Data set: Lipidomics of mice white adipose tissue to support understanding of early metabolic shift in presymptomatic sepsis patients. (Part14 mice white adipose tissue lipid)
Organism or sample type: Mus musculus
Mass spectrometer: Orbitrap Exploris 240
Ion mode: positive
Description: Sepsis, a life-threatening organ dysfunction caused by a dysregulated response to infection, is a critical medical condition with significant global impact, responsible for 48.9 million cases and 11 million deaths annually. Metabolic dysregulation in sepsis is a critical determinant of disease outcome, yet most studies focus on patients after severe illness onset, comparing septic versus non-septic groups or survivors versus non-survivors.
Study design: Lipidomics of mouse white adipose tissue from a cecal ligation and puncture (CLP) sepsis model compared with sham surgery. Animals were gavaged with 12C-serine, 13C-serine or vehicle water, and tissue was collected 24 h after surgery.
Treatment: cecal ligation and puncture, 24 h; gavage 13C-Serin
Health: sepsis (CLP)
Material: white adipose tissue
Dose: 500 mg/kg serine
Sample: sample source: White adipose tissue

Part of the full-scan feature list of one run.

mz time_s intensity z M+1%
812.665 619 3.4e5 - -
708.022 619 3.3e5 - -
258.098 619 2.8e5 - -
686.572 619 2.4e6 1 49
701.590 619 6.9e5 - -
628.194 619 3.0e5 - -
740.518 619 2.6e5 - -
709.027 619 2.6e5 - -
710.517 619 2.2e5 - -
528.411 619 2.1e5 - -
371.241 620 4.2e5 - -
925.272 620 3.1e5 - -
1253.987 620 1.2e6 1 89
652.531 620 8.1e5 - -
657.488 620 3.9e5 - -
588.469 620 2.1e5 - -
641.514 621 4.7e5 - -
639.566 621 4.4e5 - -
649.552 621 3.3e5 - -
227.450 621 3.0e5 - -
668.618 621 2.8e5 - -
708.554 621 2.8e5 - -
350.254 621 2.7e5 - -
263.237 621 2.5e5 - -
704.468 621 2.0e5 - -
700.587 622 1.2e6 - -
632.525 622 3.0e5 - -
651.539 622 2.6e5 - -
721.548 622 2.5e5 - -
736.582 622 2.3e5 - -
661.549 622 5.6e5 - -
339.290 622 3.4e5 - -
1177.956 622 2.7e5 - -
760.463 622 2.6e5 - -
344.228 622 2.5e5 - -
714.602 622 2.5e5 - -
634.540 623 1.4e6 1 51
675.451 623 1.2e6 1 45
1100.267 623 8.4e5 1 89
622.540 623 7.7e5 1 46
743.438 623 4.9e5 - -
809.655 623 3.9e5 - -
688.580 623 3.5e5 - -
1105.261 623 2.2e5 - -
811.426 623 2.0e5 - -
642.517 623 1.9e5 - -
664.587 624 2.1e6 1 47
814.623 624 1.6e6 1 22
236.168 624 4.0e5 - -
583.513 624 3.5e5 - -
659.473 624 1.9e5 - -
653.535 624 3.6e5 - -
603.439 624 2.0e5 - -
452.395 624 1.9e5 - -
572.436 624 1.9e5 - -
608.473 626 5.4e5 - -
666.594 626 3.2e5 - -
638.563 626 1.9e6 - -
803.285 626 4.3e5 1 77
802.284 626 4.3e5 - -
1072.234 626 3.3e5 - -
1074.233 626 3.2e5 - -
680.562 626 2.9e5 - -
760.235 627 2.3e5 - -
1104.170 628 3.5e5 - -
778.250 628 9.7e5 1 52
982.313 629 2.8e5 1 78
1105.170 630 4.6e5 1 79
818.195 630 1.5e6 - -
876.267 630 1.1e6 1 80
855.150 630 6.8e5 1 79
891.283 630 3.4e5 - -
926.258 630 3.3e5 - -
858.148 630 3.0e5 - -
1161.233 630 2.9e5 1 81
570.457 630 2.3e5 - -
880.264 630 2.2e5 - -
863.252 631 1.8e6 - -
864.250 631 1.8e6 - -
866.249 631 5.8e5 - -
892.284 631 3.6e5 1 54
745.261 631 2.9e5 - -
1160.233 631 2.4e5 - -
282.905 632 2.9e5 - -
841.173 632 2.2e5 - -
470.369 632 2.0e5 - -
817.193 632 1.6e6 - -
819.193 632 1.1e6 1 57
890.283 632 5.8e5 - -
554.176 632 1.9e5 - -
691.519 633 5.2e5 - -
857.148 633 5.0e5 - -
468.389 633 3.5e5 - -
1006.291 634 1.0e6 - -
865.250 634 9.0e5 - -
719.578 634 5.9e5 1 50
861.237 634 3.9e5 - -
727.607 634 3.6e5 - -
1280.002 634 3.3e5 1 97
774.601 634 2.5e5 - -
1022.217 634 1.2e6 - -
745.622 634 1.1e6 1 68
508.582 634 6.2e5 1 52
1013.306 634 5.3e5 - -
225.043 634 3.4e5 - -
249.576 634 3.1e5 - -
429.089 634 3.0e5 - -
963.251 635 1.0e6 1 84
355.070 635 8.0e5 - -
966.243 635 5.0e5 - -
679.470 635 3.4e5 - -
1054.278 635 3.2e5 - -
274.274 635 2.9e5 - -
372.101 635 2.6e5 - -
297.083 635 2.5e5 - -
712.587 636 1.3e6 1 49
1000.178 636 1.2e6 1 46
1025.299 636 1.0e6 - -
634.540 636 6.9e5 - -
1060.348 636 6.7e5 - -
806.503 636 5.0e5 - -
812.518 636 4.4e5 1 53
1292.905 636 4.4e5 - -
526.431 636 3.7e5 - -
249.569 636 3.1e5 - -
308.026 636 2.8e5 - -
240.096 636 2.7e5 - -
239.149 636 2.6e5 - -
250.325 636 2.0e5 - -
718.574 636 1.6e6 - -
1039.315 636 1.5e6 - -
359.028 636 9.8e5 1 28
268.978 636 8.2e5 - -
299.062 636 8.2e5 - -
1012.304 636 7.8e5 - -
1000.397 636 7.0e5 - -
1014.304 636 5.6e5 - -
726.604 636 4.8e5 - -
708.553 636 3.9e5 - -
1024.217 636 3.3e5 - -
356.070 636 3.2e5 - -
867.470 636 3.2e5 - -
249.826 636 2.3e5 - -
706.494 637 2.1e6 - -
203.086 637 1.3e6 - -
983.265 637 3.4e5 - -
250.075 637 3.0e5 - -
776.576 637 2.7e5 - -
924.270 637 2.7e5 - -
848.617 637 2.4e5 - -
804.489 637 2.2e5 - -
227.022 637 1.9e5 - -
250.068 637 1.9e5 - -
227.453 638 2.0e6 - -
705.486 638 1.8e6 - -
791.540 638 8.6e5 - -
1270.971 638 6.6e5 - -
227.446 638 5.1e5 - -
998.113 638 5.0e5 - -
874.488 638 4.7e5 - -
852.507 638 4.5e5 - -
1000.112 638 4.1e5 - -
285.010 638 3.9e5 - -
1098.360 638 3.0e5 - -
426.343 638 2.8e5 - -
556.441 638 2.1e5 - -
1019.217 638 1.8e6 1 96
771.563 638 1.2e6 1 24
1271.975 638 9.2e5 1 32
1023.215 638 6.1e5 - -
445.120 638 4.0e5 - -
841.643 638 4.0e5 - -
1007.238 638 3.8e5 - -
223.064 638 2.7e5 - -
496.421 638 1.8e5 - -
750.559 639 2.6e6 1 53
707.496 639 1.2e6 - -
1291.900 639 4.9e5 - -
1007.288 639 3.5e5 - -
484.384 639 2.3e5 - -
572.437 639 2.3e5 - -
1275.927 639 2.3e6 1 88
790.535 639 1.7e6 - -
1342.927 639 1.1e6 1 87
694.496 639 9.3e5 - -
748.585 639 6.9e5 - -
711.521 639 5.1e5 - -
778.589 639 3.8e5 - -
748.544 639 3.0e5 - -
1099.360 639 2.6e5 - -
780.569 639 2.6e5 - -
807.509 639 2.6e5 - -
777.236 639 2.2e5 - -
701.410 640 2.6e6 1 47
721.507 640 5.0e5 - -
766.538 641 3.6e5 - -
848.511 641 3.6e5 - -
925.272 641 1.9e5 - -
749.588 641 4.0e5 - -
1370.959 641 3.5e5 1 93
